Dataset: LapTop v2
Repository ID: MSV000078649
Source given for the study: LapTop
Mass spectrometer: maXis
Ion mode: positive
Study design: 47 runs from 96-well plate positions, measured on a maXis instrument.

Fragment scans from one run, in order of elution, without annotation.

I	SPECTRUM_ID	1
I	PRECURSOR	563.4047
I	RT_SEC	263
Mass | rel. int. (%)
123.0475 | 21
131.0529 | 20
167.0718 | 37
181.0845 | 26
247.1248 | 25
265.1432 | 21
279.1552 | 33
281.1522 | 24
293.1637 | 27
297.1275 | 35
307.1506 | 21
332.1650 | 20
349.1951 | 21
363.2181 | 26
387.2325 | 26
389.1876 | 26
431.2310 | 24
447.2732 | 26
449.2795 | 21
505.3173 | 28
545.3425 | 22
561.3416 | 100

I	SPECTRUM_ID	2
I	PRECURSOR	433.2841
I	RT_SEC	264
Mass | rel. int. (%)
91.0545 | 4
97.1010 | 10
105.0703 | 5
107.0854 | 13
117.0681 | 4
125.0961 | 27
135.0784 | 4
153.0907 | 5
171.1015 | 43
172.1045 | 6
189.1124 | 7
227.1282 | 100
228.1317 | 13
245.1389 | 37
397.2226 | 8
415.2338 | 6
416.2330 | 5

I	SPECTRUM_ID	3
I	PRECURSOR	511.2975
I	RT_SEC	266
Mass | rel. int. (%)
105.0749 | 35
108.1255 | 26
109.0651 | 26
131.0821 | 47
168.0734 | 26
169.1010 | 24
173.0988 | 31
181.1142 | 28
191.1019 | 29
205.1261 | 23
245.1342 | 30
255.0949 | 24
261.1043 | 30
261.1379 | 24
267.1189 | 100
309.1656 | 24
323.1519 | 26
323.1864 | 30
352.2222 | 32
508.2199 | 24
509.2476 | 28
509.3137 | 46

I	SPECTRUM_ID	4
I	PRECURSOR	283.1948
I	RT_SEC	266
Mass | rel. int. (%)
91.0537 | 8
95.0608 | 8
103.0570 | 7
107.0485 | 100
108.0527 | 11
111.0804 | 8
116.0624 | 7
119.0819 | 8
121.0639 | 16
132.0544 | 10
133.1145 | 9
144.0540 | 7
145.0989 | 7
158.1144 | 7
162.1329 | 8
163.0762 | 8
177.1461 | 8
183.0812 | 7
189.1278 | 8
194.1128 | 8
263.0645 | 7
266.2477 | 7

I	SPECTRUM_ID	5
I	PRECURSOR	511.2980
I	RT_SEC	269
Mass | rel. int. (%)
95.0821 | 41
125.0600 | 47
131.0850 | 41
148.9422 | 45
149.0650 | 42
165.1371 | 41
173.1276 | 40
193.1001 | 42
196.0459 | 39
205.1223 | 60
213.1242 | 54
213.1772 | 43
243.1470 | 45
246.1515 | 61
267.1294 | 85
308.2468 | 41
322.1380 | 39
327.1973 | 37
353.2306 | 45
509.2596 | 74
509.2757 | 69
509.3117 | 100

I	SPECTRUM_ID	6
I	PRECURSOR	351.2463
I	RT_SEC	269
Mass | rel. int. (%)
55.0386 | 67
104.0607 | 57
109.0651 | 60
147.0842 | 73
151.0317 | 54
152.0452 | 57
153.0629 | 61
161.0964 | 61
166.1070 | 62
179.1473 | 55
197.0746 | 54
205.0511 | 93
211.1352 | 57
218.1415 | 57
219.1000 | 67
220.1078 | 55
226.2003 | 63
250.0951 | 55
271.1404 | 68
285.1075 | 92
307.2177 | 94
349.2000 | 100

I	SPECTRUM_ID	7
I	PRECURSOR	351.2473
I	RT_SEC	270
Mass | rel. int. (%)
103.0530 | 43
105.0731 | 52
106.8790 | 48
107.0847 | 69
108.8949 | 43
121.0705 | 50
122.0571 | 42
122.1055 | 43
129.0730 | 57
138.0556 | 47
163.0433 | 44
163.1113 | 48
166.0071 | 43
167.0721 | 50
172.8217 | 46
205.1281 | 49
220.1729 | 43
236.0789 | 53
248.2276 | 54
276.1008 | 45
333.9730 | 52
349.1958 | 100

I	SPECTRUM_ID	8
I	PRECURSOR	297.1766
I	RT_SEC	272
Mass | rel. int. (%)
55.9094 | 8
96.0540 | 6
99.0807 | 7
105.0705 | 10
107.0490 | 100
108.0520 | 15
117.0612 | 7
124.0754 | 7
133.0632 | 11
151.0804 | 7
158.1068 | 6
159.0232 | 6
177.1300 | 7
183.0271 | 8
191.1099 | 7
193.1219 | 9
197.0632 | 6
212.0461 | 6
230.1379 | 8
234.1950 | 7
277.1984 | 6
295.1530 | 6

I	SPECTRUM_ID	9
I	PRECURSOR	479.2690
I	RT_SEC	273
Mass | rel. int. (%)
107.0872 | 76
109.0622 | 49
113.0633 | 55
133.1021 | 51
149.1330 | 53
157.0981 | 59
159.1163 | 88
189.1232 | 97
213.1245 | 49
215.1440 | 54
223.0903 | 85
249.1097 | 96
289.1438 | 83
301.0617 | 59
335.1566 | 55
354.2510 | 52
360.3138 | 50
447.2528 | 61
476.2486 | 58
476.2858 | 93
477.2784 | 93
477.3038 | 100

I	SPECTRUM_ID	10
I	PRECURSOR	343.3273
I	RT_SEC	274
Mass | rel. int. (%)
95.0848 | 4
105.0353 | 6
167.0410 | 4
183.1739 | 15
240.2328 | 100
241.2356 | 12

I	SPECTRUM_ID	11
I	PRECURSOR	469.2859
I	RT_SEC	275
Mass | rel. int. (%)
73.9073 | 47
93.0722 | 51
105.0710 | 54
106.9487 | 60
131.1440 | 56
151.1025 | 78
152.0524 | 48
165.0838 | 50
167.1086 | 50
176.0387 | 55
190.0942 | 50
193.1201 | 55
203.0993 | 49
217.0765 | 52
249.1398 | 54
262.1555 | 55
270.1325 | 54
291.1865 | 72
397.1862 | 61
446.2318 | 49
467.2134 | 100
467.2917 | 48

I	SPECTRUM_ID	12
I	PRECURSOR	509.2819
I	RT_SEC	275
Mass | rel. int. (%)
107.0870 | 47
117.0713 | 33
121.1010 | 39
123.0785 | 29
125.0971 | 31
135.0971 | 33
143.0838 | 40
146.0633 | 31
147.1130 | 52
157.1006 | 40
184.0725 | 47
193.0971 | 33
207.0983 | 32
211.1426 | 41
271.0812 | 31
307.1547 | 42
336.2002 | 44
489.2759 | 31
491.2827 | 37
506.3089 | 34
507.2675 | 43
507.2993 | 100

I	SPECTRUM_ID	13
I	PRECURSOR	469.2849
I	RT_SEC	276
Mass | rel. int. (%)
89.0721 | 42
105.0747 | 47
119.0794 | 56
123.0851 | 38
149.0603 | 74
149.1005 | 39
155.0859 | 38
159.9525 | 39
187.1339 | 41
207.1407 | 43
224.1444 | 39
245.1126 | 41
263.2321 | 39
283.7659 | 42
328.0538 | 39
341.1223 | 42
345.2482 | 39
365.1962 | 43
450.5101 | 39
466.2538 | 53
467.2242 | 57
467.2701 | 100

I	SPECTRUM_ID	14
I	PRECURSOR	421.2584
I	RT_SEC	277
Mass | rel. int. (%)
102.0983 | 16
123.0796 | 15
157.1033 | 14
171.1057 | 18
173.1354 | 14
177.1274 | 14
184.0861 | 16
185.1155 | 14
189.1241 | 15
211.0932 | 17
233.1143 | 34
234.1221 | 15
280.2196 | 14
282.1937 | 14
303.1486 | 15
345.2439 | 19
391.2031 | 16
418.2255 | 19
418.2711 | 15
419.2392 | 100
419.2740 | 17
421.2542 | 64

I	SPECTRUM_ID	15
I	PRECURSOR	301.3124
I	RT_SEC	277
Mass | rel. int. (%)
101.0581 | 20
102.9298 | 13
105.0693 | 15
106.0745 | 13
109.0795 | 15
131.0735 | 15
147.0745 | 13
159.9852 | 15
165.1268 | 13
165.1549 | 13
166.8946 | 14
172.0538 | 15
177.8984 | 12
178.0992 | 14
183.0273 | 13
196.1878 | 15
240.1669 | 13
240.2334 | 100
240.2693 | 14
241.2352 | 55
241.2714 | 13
245.0669 | 13

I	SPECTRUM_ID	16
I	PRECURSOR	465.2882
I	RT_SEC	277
Mass | rel. int. (%)
105.0652 | 75
113.0253 | 46
113.0613 | 49
117.0714 | 51
123.1192 | 47
155.1082 | 59
159.0916 | 51
167.1053 | 67
179.1046 | 75
191.1134 | 47
242.0999 | 48
253.0978 | 46
264.1395 | 48
287.1829 | 49
293.1717 | 50
295.1977 | 58
307.1095 | 58
325.1608 | 48
370.2169 | 50
428.2656 | 53
461.2048 | 47
463.2621 | 100

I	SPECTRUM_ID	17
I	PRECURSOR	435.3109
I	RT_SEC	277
Mass | rel. int. (%)
91.0537 | 28
112.9281 | 16
119.0766 | 17
121.1076 | 19
131.0872 | 27
137.0573 | 16
168.0913 | 18
181.0794 | 18
181.1061 | 17
229.1402 | 41
233.0529 | 17
249.1458 | 20
285.0570 | 20
292.0832 | 22
317.1813 | 38
321.1821 | 22
335.1822 | 44
336.1924 | 20
372.7668 | 18
389.2375 | 18
417.2617 | 22
433.2535 | 100

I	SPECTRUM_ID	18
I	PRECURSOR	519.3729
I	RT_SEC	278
Mass | rel. int. (%)
111.0803 | 33
119.0866 | 29
121.0616 | 31
137.0945 | 37
173.1323 | 31
265.1398 | 39
279.1831 | 37
291.1925 | 37
293.1334 | 36
311.1792 | 29
333.1691 | 44
335.1821 | 27
361.1986 | 44
363.2185 | 53
364.2088 | 27
419.2284 | 25
473.2842 | 33
475.2491 | 32
499.2667 | 42
501.3201 | 54
517.3071 | 100
517.3782 | 37

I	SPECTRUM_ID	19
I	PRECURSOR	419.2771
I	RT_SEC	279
Mass | rel. int. (%)
105.0693 | 60
119.0570 | 43
125.0949 | 69
149.0942 | 60
156.0806 | 40
171.1078 | 53
172.1104 | 57
183.1053 | 64
191.0963 | 40
206.1659 | 40
209.1122 | 42
223.1387 | 47
251.0836 | 48
302.1395 | 41
345.2518 | 47
359.2204 | 43
399.2558 | 47
401.2529 | 47
416.1996 | 40
417.1778 | 43
417.2242 | 85
417.2622 | 100

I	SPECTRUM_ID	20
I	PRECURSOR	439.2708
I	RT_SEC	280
Mass | rel. int. (%)
117.0886 | 51
124.0821 | 56
125.9029 | 54
133.1042 | 51
153.0201 | 48
158.0899 | 56
163.1075 | 52
171.0277 | 52
171.1024 | 48
183.0780 | 54
185.0506 | 50
190.0778 | 82
207.1035 | 52
210.1048 | 48
213.1364 | 52
214.0432 | 49
240.1608 | 56
287.1203 | 60
287.1896 | 49
323.1166 | 54
331.1405 | 49
436.2738 | 100

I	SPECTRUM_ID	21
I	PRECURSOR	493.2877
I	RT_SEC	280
Mass | rel. int. (%)
60.9302 | 21
109.0623 | 26
131.0849 | 29
132.0817 | 20
142.1225 | 20
153.0521 | 22
157.0236 | 21
157.0991 | 32
161.1317 | 23
163.1108 | 29
173.0921 | 22
239.0926 | 29
246.1435 | 32
249.1110 | 100
250.1095 | 53
267.1187 | 27
305.1372 | 90
429.3280 | 20
475.2685 | 23
490.3229 | 27
491.2613 | 58
491.2997 | 61

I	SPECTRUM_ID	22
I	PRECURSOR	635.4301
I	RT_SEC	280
Mass | rel. int. (%)
124.0821 | 39
131.0864 | 43
171.1006 | 46
184.0753 | 46
189.1315 | 43
193.1162 | 62
207.1017 | 49
228.1274 | 47
265.1334 | 39
293.2038 | 40
301.1817 | 42
309.1611 | 42
335.1746 | 35
347.1851 | 41
373.1945 | 41
375.1841 | 39
409.2134 | 41
419.2361 | 48
475.2566 | 37
493.2804 | 39
579.3124 | 40
633.3468 | 100

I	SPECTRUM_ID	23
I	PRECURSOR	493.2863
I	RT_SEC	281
Mass | rel. int. (%)
105.0144 | 9
108.0934 | 15
113.0657 | 10
119.0507 | 14
125.1145 | 10
135.0802 | 11
137.0947 | 13
139.1279 | 10
147.0788 | 11
151.0734 | 12
157.0986 | 13
167.0688 | 10
181.1225 | 13
221.1169 | 14
249.1112 | 100
250.1139 | 29
267.1205 | 9
305.1379 | 31
391.2126 | 10
421.2581 | 13
490.2822 | 21
491.2943 | 44

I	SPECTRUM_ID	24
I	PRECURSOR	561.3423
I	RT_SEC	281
Mass | rel. int. (%)
125.0595 | 19
157.0849 | 36
199.0975 | 21
213.1124 | 27
225.1043 | 19
227.1300 | 49
279.1571 | 19
305.1750 | 15
307.1889 | 16
331.2242 | 14
335.1686 | 15
361.2382 | 19
369.1941 | 14
374.1958 | 19
375.1950 | 16
383.2059 | 15
433.2173 | 16
447.2715 | 27
448.2804 | 18
543.2650 | 16
559.3206 | 43
561.3433 | 100

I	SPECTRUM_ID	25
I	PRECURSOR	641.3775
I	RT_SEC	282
Mass | rel. int. (%)
105.0727 | 36
107.0865 | 43
125.0941 | 34
149.0953 | 38
209.1339 | 58
210.1195 | 34
227.0297 | 37
227.1282 | 32
293.2130 | 39
295.1280 | 41
322.1837 | 43
335.2181 | 51
366.1533 | 45
437.2129 | 34
444.2187 | 46
453.2056 | 36
465.2672 | 31
499.2573 | 38
566.3507 | 33
578.3726 | 34
579.2809 | 33
639.3337 | 100

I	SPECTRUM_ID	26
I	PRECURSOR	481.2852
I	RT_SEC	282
Mass | rel. int. (%)
109.1025 | 59
111.0837 | 42
119.0875 | 57
142.0757 | 43
145.1013 | 39
149.0984 | 100
155.1160 | 40
170.1214 | 45
173.1015 | 43
173.1272 | 42
187.1422 | 44
193.0891 | 74
199.1458 | 41
202.0891 | 39
209.1675 | 41
211.0746 | 51
239.1881 | 43
293.1366 | 56
317.2281 | 40
478.2736 | 52
479.2645 | 41
479.2961 | 42

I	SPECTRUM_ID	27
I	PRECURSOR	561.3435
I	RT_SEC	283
Mass | rel. int. (%)
111.0429 | 23
125.0965 | 40
137.0958 | 20
171.1028 | 29
213.1124 | 24
227.1276 | 74
259.1412 | 20
265.1425 | 24
305.1787 | 21
349.1976 | 25
361.1618 | 20
373.1845 | 26
421.2570 | 20
445.2528 | 42
448.2872 | 20
461.2759 | 27
485.2786 | 20
487.2656 | 26
541.3359 | 21
558.3055 | 20
559.3227 | 56
561.3392 | 100

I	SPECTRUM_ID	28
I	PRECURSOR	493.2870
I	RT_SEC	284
Mass | rel. int. (%)
105.0651 | 49
109.1052 | 62
119.0830 | 39
123.0497 | 46
123.0818 | 56
133.1166 | 39
145.0970 | 42
149.1410 | 44
154.0803 | 40
159.1034 | 42
160.1199 | 42
162.9490 | 42
169.0697 | 43
181.0792 | 42
191.0997 | 53
193.1186 | 48
240.2406 | 40
249.1099 | 86
251.1241 | 51
305.1413 | 56
349.1997 | 42
491.2848 | 100

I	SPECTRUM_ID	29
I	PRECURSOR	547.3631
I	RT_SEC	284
Mass | rel. int. (%)
105.0696 | 26
125.0589 | 23
125.0942 | 30
153.0934 | 18
155.1080 | 16
157.0886 | 18
171.1016 | 24
193.1385 | 19
227.1280 | 29
251.1237 | 16
279.1624 | 19
291.1601 | 15
323.2055 | 15
333.1606 | 17
370.2291 | 17
377.1831 | 15
387.2354 | 16
401.2685 | 17
511.2803 | 28
529.2938 | 20
545.3363 | 40
547.3557 | 100

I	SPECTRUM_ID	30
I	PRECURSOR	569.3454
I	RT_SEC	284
Mass | rel. int. (%)
94.0638 | 29
101.0540 | 28
125.0585 | 50
165.0894 | 48
208.1061 | 32
211.0906 | 45
213.1153 | 35
227.1310 | 38
233.1128 | 41
245.1400 | 30
251.1215 | 42
253.1355 | 27
345.1691 | 28
381.1868 | 82
395.1989 | 43
409.1775 | 35
409.2210 | 56
410.2308 | 29
423.2095 | 29
566.3706 | 51
567.2767 | 30
567.3232 | 100

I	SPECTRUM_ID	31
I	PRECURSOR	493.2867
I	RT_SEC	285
Mass | rel. int. (%)
107.0873 | 17
119.0830 | 27
130.9983 | 17
132.0885 | 20
151.0682 | 25
156.0937 | 18
161.0967 | 33
167.0727 | 19
174.1388 | 23
177.0532 | 21
196.1180 | 17
205.1198 | 18
220.1371 | 21
231.0861 | 19
249.1123 | 22
258.0664 | 18
267.1522 | 27
287.1119 | 18
293.1693 | 22
327.2256 | 17
439.7069 | 18
491.2917 | 100

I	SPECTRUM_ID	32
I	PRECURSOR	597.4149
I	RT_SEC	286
Mass | rel. int. (%)
110.0661 | 26
137.0525 | 22
159.1144 | 32
160.0882 | 23
161.0970 | 27
171.1032 | 36
173.1341 | 27
209.0781 | 28
227.1280 | 27
245.1394 | 24
275.1957 | 25
280.1568 | 24
353.1962 | 28
353.2299 | 28
354.2248 | 23
379.2091 | 28
409.2526 | 54
579.3593 | 37
581.3268 | 25
594.3713 | 31
595.2642 | 24
595.3317 | 100

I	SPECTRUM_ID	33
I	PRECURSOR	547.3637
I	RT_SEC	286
Mass | rel. int. (%)
107.0816 | 14
117.0648 | 12
119.0873 | 16
125.0578 | 12
151.0706 | 16
161.0609 | 12
191.1039 | 14
217.1426 | 11
227.1182 | 18
249.1480 | 11
277.1376 | 12
289.1709 | 12
333.1637 | 12
349.1952 | 15
431.2244 | 13
435.2385 | 13
487.2737 | 13
491.2476 | 13
530.3635 | 11
531.3048 | 13
545.3430 | 45
547.3608 | 100

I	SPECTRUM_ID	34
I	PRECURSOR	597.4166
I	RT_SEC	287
Mass | rel. int. (%)
119.0844 | 51
137.0524 | 27
147.1177 | 29
211.0958 | 29
245.1372 | 34
261.1613 | 24
267.1185 | 28
270.1398 | 27
295.1494 | 39
351.1861 | 41
353.2343 | 39
354.2272 | 25
379.1990 | 55
395.2191 | 33
409.2621 | 30
413.2198 | 33
437.2491 | 36
485.2889 | 30
533.3531 | 30
579.3453 | 36
595.2888 | 53
595.3391 | 100

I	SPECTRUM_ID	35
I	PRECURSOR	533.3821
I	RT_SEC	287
Mass | rel. int. (%)
139.0829 | 36
161.0926 | 30
171.1003 | 59
184.0750 | 100
191.1014 | 47
221.1057 | 36
225.1125 | 32
227.1275 | 41
233.1131 | 29
249.1481 | 33
273.1704 | 30
275.1161 | 36
351.1987 | 30
355.2069 | 52
373.2191 | 66
375.2081 | 30
393.2164 | 46
417.2257 | 36
515.3207 | 55
517.3066 | 51
530.2739 | 31
531.3039 | 53

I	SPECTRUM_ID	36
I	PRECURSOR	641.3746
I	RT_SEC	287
Mass | rel. int. (%)
95.0852 | 43
105.0683 | 46
107.0844 | 53
125.0990 | 72
133.1035 | 47
149.0940 | 54
152.0792 | 39
171.0970 | 90
211.0887 | 53
227.1284 | 39
280.1826 | 39
333.2000 | 44
335.2112 | 38
454.2525 | 38
467.2238 | 53
491.2781 | 44
563.3243 | 41
579.3001 | 55
595.3231 | 71
621.3387 | 47
638.3922 | 41
639.3179 | 100

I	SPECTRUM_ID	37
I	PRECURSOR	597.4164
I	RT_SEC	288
Mass | rel. int. (%)
201.1341 | 23
208.1041 | 23
211.0934 | 33
244.1055 | 20
267.1626 | 28
292.1660 | 23
294.1799 | 25
333.1729 | 21
353.2279 | 31
379.2074 | 21
393.2224 | 21
399.2234 | 20
423.1999 | 71
425.2169 | 22
439.2324 | 21
479.2686 | 33
543.1705 | 20
559.2983 | 22
577.3291 | 21
594.3216 | 27
595.2961 | 27
595.3447 | 100

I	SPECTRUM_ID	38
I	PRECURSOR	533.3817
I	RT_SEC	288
Mass | rel. int. (%)
125.0922 | 72
133.0974 | 49
163.0682 | 55
184.0712 | 91
205.1276 | 52
211.0972 | 46
227.1313 | 40
277.1825 | 47
279.1539 | 48
335.1722 | 47
377.1784 | 48
391.2014 | 44
393.2227 | 44
417.2154 | 60
515.3013 | 67
517.3112 | 48
530.2601 | 41
531.2828 | 100
531.3197 | 70
531.3281 | 47
531.3632 | 68
533.3744 | 99

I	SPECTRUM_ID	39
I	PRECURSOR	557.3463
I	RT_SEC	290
Mass | rel. int. (%)
109.0991 | 100
111.0819 | 95
175.1112 | 88
193.1237 | 63
227.1302 | 92
235.1668 | 56
251.2030 | 71
261.1082 | 76
275.1990 | 63
277.1778 | 62
293.1886 | 70
315.1450 | 55
349.1942 | 63
395.2486 | 72
465.2877 | 60
501.2791 | 57
541.3032 | 80
543.3148 | 59
554.2878 | 53
554.3220 | 55
555.2732 | 80
555.3057 | 92

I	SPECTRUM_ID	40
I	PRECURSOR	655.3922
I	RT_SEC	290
Mass | rel. int. (%)
76.0978 | 22
98.1042 | 34
99.0867 | 22
99.1105 | 20
107.0866 | 22
117.0735 | 22
138.0577 | 21
153.0928 | 28
163.1055 | 20
171.1005 | 22
295.1531 | 32
303.1841 | 26
335.2271 | 24
382.1959 | 25
437.2254 | 22
438.2171 | 22
480.2343 | 21
501.2501 | 24
637.3854 | 20
653.3110 | 84
653.3677 | 100
653.4368 | 33

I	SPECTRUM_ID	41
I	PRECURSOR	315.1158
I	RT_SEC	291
Mass | rel. int. (%)
67.0235 | 8
94.0783 | 8
99.0070 | 12
112.0124 | 11
119.0877 | 8
131.0863 | 9
140.0098 | 23
144.0658 | 8
149.0625 | 13
159.0433 | 13
164.1494 | 8
167.0436 | 9
168.0045 | 50
169.0088 | 11
181.0659 | 11
181.1542 | 8
229.0515 | 10
257.0403 | 12
285.0327 | 13
290.2033 | 8
300.0616 | 100
301.0658 | 17

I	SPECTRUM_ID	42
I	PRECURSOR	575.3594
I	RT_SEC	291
Mass | rel. int. (%)
107.0839 | 47
111.0782 | 51
117.0685 | 39
137.0942 | 42
161.1308 | 44
163.0721 | 39
163.1091 | 45
171.1040 | 69
189.1066 | 44
213.1106 | 49
227.1278 | 100
277.1774 | 43
320.1871 | 39
335.1866 | 78
359.2179 | 43
363.2127 | 51
387.2060 | 51
397.2180 | 65
401.2319 | 44
419.2384 | 52
462.2485 | 43
573.3124 | 74

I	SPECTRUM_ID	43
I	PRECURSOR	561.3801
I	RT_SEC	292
Mass | rel. int. (%)
97.1003 | 32
107.0828 | 55
111.0800 | 54
125.0965 | 68
153.0902 | 34
157.0835 | 43
171.1006 | 76
213.1122 | 43
227.1267 | 100
231.1213 | 47
245.1371 | 77
351.2207 | 30
355.2124 | 53
369.2261 | 55
373.2251 | 72
387.2335 | 52
401.2209 | 28
421.2603 | 39
445.2509 | 33
525.3071 | 39
543.3146 | 64
559.3262 | 91

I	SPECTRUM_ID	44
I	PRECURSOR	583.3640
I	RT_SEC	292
Mass | rel. int. (%)
157.0800 | 22
169.0875 | 25
171.1016 | 22
197.0786 | 46
207.0991 | 22
211.0955 | 28
213.1090 | 42
227.1251 | 67
243.1239 | 21
257.1536 | 20
363.2159 | 24
373.2279 | 30
387.2360 | 30
395.2057 | 100
396.2112 | 45
409.2191 | 56
410.2150 | 25
423.1974 | 87
424.2001 | 24
580.3467 | 45
581.2520 | 25
581.3372 | 62

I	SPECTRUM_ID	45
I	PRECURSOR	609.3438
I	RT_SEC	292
Mass | rel. int. (%)
155.1056 | 35
171.0989 | 30
192.0770 | 39
195.0981 | 30
207.0948 | 27
209.0808 | 41
227.1295 | 37
228.1452 | 26
235.0936 | 30
265.1406 | 43
295.1257 | 30
317.2007 | 27
333.1734 | 26
349.1576 | 32
421.1857 | 26
423.1997 | 39
435.2023 | 28
547.3222 | 27
606.3221 | 31
606.3815 | 38
607.3077 | 31
607.3597 | 100

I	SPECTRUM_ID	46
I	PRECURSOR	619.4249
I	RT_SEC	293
Mass | rel. int. (%)
97.1014 | 36
107.0843 | 32
133.1011 | 53
163.1106 | 35
193.1235 | 30
195.1001 | 44
227.1267 | 31
227.1690 | 41
261.1129 | 30
277.1822 | 34
293.0762 | 31
335.2249 | 46
369.2176 | 33
374.1962 | 35
391.2015 | 33
395.2482 | 38
419.2260 | 37
461.2843 | 31
599.3571 | 37
616.3473 | 32
616.3546 | 38
617.3649 | 100

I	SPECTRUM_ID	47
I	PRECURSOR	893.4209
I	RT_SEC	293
Mass | rel. int. (%)
131.0871 | 12
137.0601 | 22
145.0276 | 55
146.0306 | 11
151.0738 | 15
177.0549 | 100
178.0584 | 22
184.0725 | 20
201.0586 | 23
203.1096 | 20
219.1056 | 11
247.0586 | 15
265.0821 | 15
299.1248 | 16
355.1258 | 12
373.2390 | 11
441.2261 | 11
471.3121 | 12
501.3213 | 13
531.1606 | 11
547.3515 | 12
890.5523 | 11

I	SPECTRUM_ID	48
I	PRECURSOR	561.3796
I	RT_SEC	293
Mass | rel. int. (%)
93.0673 | 20
97.1019 | 24
107.0842 | 36
125.0962 | 44
157.0864 | 24
171.1020 | 72
213.1095 | 56
214.1138 | 33
227.1272 | 100
228.1294 | 23
246.1399 | 27
293.2135 | 21
355.2125 | 43
361.2354 | 26
369.2252 | 37
373.2188 | 47
374.2287 | 21
383.2054 | 28
401.2222 | 25
417.2311 | 22
543.3234 | 22
559.3217 | 73

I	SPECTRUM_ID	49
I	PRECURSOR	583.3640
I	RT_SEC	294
Mass | rel. int. (%)
136.1181 | 19
139.0758 | 27
155.0485 | 20
163.1114 | 22
179.1033 | 19
182.0764 | 22
197.0785 | 36
211.0941 | 21
213.1125 | 25
267.1614 | 33
316.2810 | 21
319.1782 | 24
321.1681 | 21
325.1530 | 21
338.1971 | 20
395.2055 | 100
409.2116 | 45
410.2199 | 41
438.2252 | 21
447.3156 | 20
481.2146 | 19
581.3265 | 58

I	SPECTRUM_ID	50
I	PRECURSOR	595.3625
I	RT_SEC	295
Mass | rel. int. (%)
95.0877 | 30
119.0873 | 38
125.0971 | 56
135.0785 | 30
141.1307 | 27
209.0778 | 79
210.0768 | 29
265.1031 | 33
267.1709 | 33
289.1809 | 35
319.1926 | 44
323.1841 | 32
335.1830 | 30
377.1993 | 30
377.2912 | 27
407.2041 | 43
409.2133 | 28
435.2018 | 40
436.1957 | 28
519.3250 | 44
592.3176 | 28
593.3287 | 100

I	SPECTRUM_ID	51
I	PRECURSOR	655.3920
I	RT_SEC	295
Mass | rel. int. (%)
155.1071 | 32
187.0994 | 24
202.0492 | 27
225.1014 | 25
240.0865 | 24
249.1427 | 24
253.1196 | 28
265.2100 | 24
307.1420 | 32
335.1799 | 42
399.2633 | 25
415.2909 | 24
421.2216 | 31
425.2007 | 29
437.2203 | 35
455.2249 | 42
467.2301 | 72
492.2263 | 26
593.3202 | 37
609.3231 | 31
653.3461 | 100
653.3881 | 90

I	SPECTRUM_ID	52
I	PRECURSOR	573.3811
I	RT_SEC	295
Mass | rel. int. (%)
91.0521 | 30
95.0867 | 25
123.0819 | 24
125.0959 | 34
137.0698 | 21
151.0767 | 42
169.0903 | 27
171.1039 | 38
172.1084 | 20
227.1303 | 100
228.1349 | 24
245.1410 | 25
259.1692 | 24
327.1931 | 25
335.1840 | 20
345.1864 | 21
349.2312 | 25
369.2321 | 58
375.2206 | 22
459.2874 | 23
461.2481 | 30
571.3366 | 34

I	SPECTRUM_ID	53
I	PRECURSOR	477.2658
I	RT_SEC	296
Mass | rel. int. (%)
95.0851 | 13
99.0441 | 13
123.0810 | 9
137.0944 | 10
141.1001 | 10
151.0364 | 9
157.1007 | 12
177.0910 | 10
207.1148 | 13
207.2321 | 10
209.0740 | 11
289.1537 | 13
317.1707 | 25
319.1927 | 10
333.1775 | 31
334.1880 | 13
362.2151 | 13
405.1962 | 100
406.1999 | 28
407.2133 | 10
433.2264 | 15
475.2735 | 10

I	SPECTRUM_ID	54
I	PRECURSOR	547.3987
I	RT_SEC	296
Mass | rel. int. (%)
95.0849 | 21
107.0865 | 34
125.0958 | 32
135.0776 | 22
143.1055 | 21
153.0884 | 24
171.1017 | 62
193.1170 | 23
217.1455 | 30
221.1975 | 23
227.1273 | 39
245.1386 | 38
249.1956 | 23
295.1897 | 24
349.2020 | 26
369.2271 | 27
387.2408 | 60
391.2078 | 27
431.2806 | 21
447.2114 | 20
529.3412 | 21
545.3384 | 100

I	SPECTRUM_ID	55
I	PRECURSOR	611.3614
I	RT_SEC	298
Mass | rel. int. (%)
98.1054 | 8
105.0702 | 7
107.0874 | 9
125.0981 | 13
135.0784 | 6
157.0847 | 9
171.1040 | 13
189.1028 | 7
197.0804 | 30
211.0940 | 34
213.1097 | 14
227.1296 | 30
228.1300 | 7
237.1073 | 7
245.1350 | 9
401.2112 | 10
423.1989 | 100
424.2036 | 32
437.2178 | 58
438.2241 | 16
439.2216 | 8
609.3256 | 15

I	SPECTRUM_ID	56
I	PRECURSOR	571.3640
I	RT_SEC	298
Mass | rel. int. (%)
95.0874 | 28
107.0849 | 29
109.1065 | 18
123.0817 | 23
125.0940 | 34
153.0886 | 20
175.1107 | 19
183.0999 | 28
189.1331 | 20
227.1283 | 56
229.1420 | 38
243.1127 | 21
245.1432 | 27
261.1455 | 18
269.1758 | 22
293.2107 | 19
333.2014 | 22
365.2010 | 21
399.2460 | 23
400.2361 | 20
409.2590 | 20
569.3256 | 100

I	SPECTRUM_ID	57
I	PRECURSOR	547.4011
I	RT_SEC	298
Mass | rel. int. (%)
95.0859 | 36
105.0659 | 34
107.0893 | 38
125.0950 | 37
191.1042 | 38
193.1186 | 31
199.0923 | 32
217.1398 | 31
227.1270 | 33
232.1303 | 33
263.1620 | 31
293.1751 | 31
333.1736 | 26
371.2402 | 27
387.2339 | 29
433.2097 | 27
450.2820 | 28
475.2737 | 25
489.2905 | 25
529.3539 | 27
531.3649 | 32
545.3409 | 100

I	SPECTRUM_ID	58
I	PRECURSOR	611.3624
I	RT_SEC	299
Mass | rel. int. (%)
125.0970 | 36
147.1161 | 24
157.0864 | 32
171.1001 | 28
197.0777 | 16
211.0941 | 45
213.1164 | 20
225.1128 | 15
227.0654 | 17
227.1279 | 30
354.2029 | 14
393.2267 | 15
401.2188 | 16
423.1980 | 100
424.2002 | 37
425.2042 | 25
437.2153 | 35
439.2275 | 19
471.2306 | 17
608.3788 | 17
609.3244 | 30
609.3721 | 30

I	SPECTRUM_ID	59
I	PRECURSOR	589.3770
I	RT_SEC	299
Mass | rel. int. (%)
107.0860 | 25
111.0813 | 15
125.0952 | 32
127.0538 | 18
143.1046 | 16
153.0914 | 28
157.0853 | 30
171.1036 | 69
213.1145 | 31
227.1287 | 100
245.1432 | 39
365.1995 | 18
383.2074 | 31
384.2131 | 15
397.2294 | 21
398.2263 | 22
401.2149 | 41
402.2211 | 19
535.2825 | 23
571.3127 | 21
572.3209 | 15
587.3507 | 21

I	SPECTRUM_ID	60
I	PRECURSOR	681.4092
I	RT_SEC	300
Mass | rel. int. (%)
177.1222 | 29
184.0719 | 82
211.0924 | 35
227.1294 | 33
251.1326 | 27
267.1180 | 37
323.1917 | 27
351.2144 | 42
355.2178 | 25
383.2091 | 26
435.2285 | 26
437.2207 | 67
438.2067 | 28
439.2405 | 27
493.2426 | 59
494.2448 | 33
509.3289 | 27
678.3203 | 36
678.3560 | 26
678.4009 | 36
679.3302 | 100
679.4528 | 61

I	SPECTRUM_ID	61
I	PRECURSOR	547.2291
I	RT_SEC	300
Mass | rel. int. (%)
111.0476 | 24
149.0971 | 28
165.0979 | 35
191.1061 | 33
219.1353 | 23
221.0953 | 24
249.1474 | 26
267.1592 | 33
335.1830 | 29
343.2256 | 22
363.2234 | 26
417.2064 | 27
421.2862 | 26
429.2531 | 30
431.2758 | 32
433.2730 | 26
453.1871 | 33
487.2719 | 40
488.2959 | 26
544.3200 | 24
545.2631 | 47
545.3385 | 100

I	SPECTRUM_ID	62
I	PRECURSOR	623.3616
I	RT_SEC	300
Mass | rel. int. (%)
91.0574 | 14
123.0344 | 15
123.0819 | 24
125.0957 | 31
171.1056 | 20
183.1073 | 14
209.0802 | 75
210.0811 | 18
211.0950 | 37
227.1269 | 50
251.1289 | 18
415.2468 | 17
435.2016 | 100
436.2032 | 31
437.2153 | 56
438.2150 | 24
453.2377 | 16
479.2725 | 20
620.3847 | 22
621.2781 | 15
621.3127 | 24
621.3939 | 26

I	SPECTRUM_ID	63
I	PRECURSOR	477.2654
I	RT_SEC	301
Mass | rel. int. (%)
94.0821 | 17
99.0427 | 29
109.0650 | 15
149.0622 | 18
149.1387 | 15
175.1112 | 19
181.0740 | 14
211.1363 | 14
244.1214 | 18
333.1826 | 23
361.1736 | 15
361.2300 | 17
379.1866 | 16
389.1982 | 16
405.1997 | 100
406.2030 | 41
418.2515 | 16
433.2336 | 27
434.2844 | 16
459.2935 | 14
475.2584 | 14
475.2983 | 29
